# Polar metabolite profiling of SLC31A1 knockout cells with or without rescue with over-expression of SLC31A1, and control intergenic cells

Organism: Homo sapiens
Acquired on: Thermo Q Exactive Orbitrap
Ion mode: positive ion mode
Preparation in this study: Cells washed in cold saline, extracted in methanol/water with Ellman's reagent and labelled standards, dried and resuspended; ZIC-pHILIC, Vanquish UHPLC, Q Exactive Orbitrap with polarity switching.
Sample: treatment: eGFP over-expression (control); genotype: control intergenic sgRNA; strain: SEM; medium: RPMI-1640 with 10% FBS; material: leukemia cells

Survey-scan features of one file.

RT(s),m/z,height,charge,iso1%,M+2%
114,415.211,1.3e6,-,-,-
114,482.324,1.2e6,-,-,-
114,228.149,1.1e6,-,-,-
114,144.102,1.0e6,-,-,-
114,787.666,9.1e5,-,-,-
114,502.293,8.9e5,-,-,-
114,293.196,8.7e5,-,-,-
114,149.053,7.7e5,-,-,-
114,594.377,6.7e5,-,-,-
114,255.122,6.7e5,-,-,-
114,303.231,5.7e5,-,-,-
114,446.236,5.7e5,-,-,-
116,106.013,2.6e6,-,-,-
116,309.227,1.9e6,-,-,-
116,162.076,1.9e6,-,-,-
116,246.145,1.5e6,-,-,-
116,501.114,1.5e6,-,-,-
116,388.212,1.3e6,-,-,-
116,362.203,1.3e6,-,-,-
116,298.151,1.3e6,-,-,-
116,374.203,1.1e6,-,-,-
116,214.118,1.1e6,-,-,-
116,257.124,1.0e6,-,-,-
116,411.173,1.0e6,-,-,-
116,209.153,9.7e5,-,-,-
116,175.148,9.0e5,-,-,-
116,330.177,9.0e5,-,-,-
116,256.227,8.6e5,-,-,-
116,284.222,8.1e5,-,-,-
116,360.224,7.5e5,-,-,-
116,510.391,6.9e5,-,-,-
116,306.125,6.8e5,-,-,-
116,508.376,6.0e5,-,-,-
116,480.309,5.1e5,-,-,-
117,158.154,2.2e6,-,-,-
117,192.138,1.9e6,-,-,-
117,239.128,1.9e6,-,-,-
117,211.169,1.4e6,-,-,-
117,113.060,1.3e6,-,-,-
117,271.151,1.2e6,-,-,-
117,373.183,1.2e6,-,-,-
117,457.215,1.0e6,-,-,-
117,497.222,9.6e5,-,-,-
117,235.154,8.3e5,-,-,-
117,101.060,8.0e5,-,-,-
117,288.290,6.8e5,-,-,-
117,494.324,6.8e5,-,-,-
117,289.150,6.5e5,-,-,-
117,302.232,5.5e5,-,-,-
119,214.180,2.5e6,-,-,-
119,256.190,2.2e6,-,-,-
119,378.987,1.7e6,-,-,-
119,391.193,1.5e6,-,-,-
119,193.159,1.4e6,-,-,-
119,288.217,1.4e6,-,-,-
119,217.107,1.2e6,-,-,-
119,309.176,1.1e6,-,-,-
119,529.249,1.1e6,-,-,-
119,278.094,1.0e6,-,-,-
119,272.222,1.0e6,-,-,-
119,477.241,9.5e5,-,-,-
119,316.161,8.7e5,-,-,-
119,295.211,8.7e5,-,-,-
119,241.170,8.6e5,-,-,-
119,173.092,8.2e5,-,-,-
119,207.159,8.0e5,-,-,-
119,652.412,8.0e5,-,-,-
119,244.129,7.1e5,-,-,-
120,277.150,2.2e6,-,-,-
120,393.209,2.0e6,-,-,-
120,307.161,2.0e6,-,-,-
120,356.014,2.0e6,-,-,-
120,608.389,1.8e6,-,-,-
120,158.092,1.7e6,-,-,-
120,318.177,1.6e6,-,-,-
120,370.183,1.5e6,-,-,-
120,88.076,1.4e6,-,-,-
120,549.274,1.2e6,-,-,-
120,170.125,1.2e6,-,-,-
120,200.164,1.1e6,-,-,-
120,286.201,1.0e6,-,-,-
120,603.282,1.0e6,-,-,-
120,438.169,9.5e5,-,-,-
120,243.145,9.2e5,-,-,-
120,397.158,8.6e5,-,-,-
120,326.157,8.3e5,-,-,-
120,554.326,7.8e5,-,-,-
120,254.211,7.7e5,-,-,-
120,225.196,7.6e5,-,-,-
120,442.216,6.6e5,-,-,-
122,256.126,2.4e6,-,-,-
122,216.196,2.3e6,-,-,-
122,112.076,2.2e6,-,-,-
122,210.149,2.0e6,-,-,-
122,445.215,2.0e6,-,-,-
122,345.152,1.6e6,-,-,-
122,305.145,1.6e6,-,-,-
122,517.248,1.5e6,-,-,-
122,381.209,1.5e6,-,-,-
122,123.080,1.5e6,-,-,-
